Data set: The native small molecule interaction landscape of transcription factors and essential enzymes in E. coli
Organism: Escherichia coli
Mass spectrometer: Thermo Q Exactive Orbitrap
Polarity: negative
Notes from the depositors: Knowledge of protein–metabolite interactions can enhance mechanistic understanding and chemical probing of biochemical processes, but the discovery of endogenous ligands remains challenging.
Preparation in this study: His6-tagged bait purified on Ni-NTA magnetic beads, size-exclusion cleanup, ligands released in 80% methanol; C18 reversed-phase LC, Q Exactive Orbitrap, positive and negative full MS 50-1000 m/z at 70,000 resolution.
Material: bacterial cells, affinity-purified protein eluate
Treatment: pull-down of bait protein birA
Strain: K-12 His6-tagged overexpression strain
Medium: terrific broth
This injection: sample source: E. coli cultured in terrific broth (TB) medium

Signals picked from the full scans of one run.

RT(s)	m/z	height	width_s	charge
120	197.902	1.6e4	70	-
122	640.779	1.9e4	23	-
122	726.747	1.7e4	6	-
124	306.859	2.6e4	81	-
124	130.925	2.4e4	81	-
124	620.783	1.7e4	21	-
124	946.663	1.6e4	28	-
124	693.761	1.5e4	21	-
125	215.905	4.1e4	77	-
125	214.908	3.3e4	68	-
125	840.698	1.8e4	41	-
125	309.170	1.4e4	65	-
126	673.765	1.7e4	21	-
126	138.909	1.3e4	14	-
126	1381.969	1.2e4	13	-
127	244.905	8.3e4	36	-
127	204.912	5.9e4	36	-
127	178.933	5.6e4	37	-
127	240.887	4.1e4	72	-
127	408.854	2.3e4	26	-
127	143.914	1.4e4	28	-
129	350.870	4.6e4	41	-
129	138.940	2.8e4	31	-
129	456.834	2.4e4	53	-
129	247.170	1.6e4	73	-
129	297.047	1.0e4	9	-
130	668.762	1.5e4	9	-
130	209.154	1.4e4	82	-
130	255.160	1.3e4	86	-
131	182.930	1.8e4	46	-
133	310.877	4.6e4	45	-
133	416.842	4.6e4	47	-
133	562.798	2.3e4	47	-
133	200.941	1.7e4	49	-
133	284.898	1.7e4	44	-
134	522.806	2.4e4	42	-
134	628.770	2.3e4	35	-
134	207.102	1.3e4	10	-
134	456.803	1.1e4	46	-
135	355.340	1.6e4	29	-
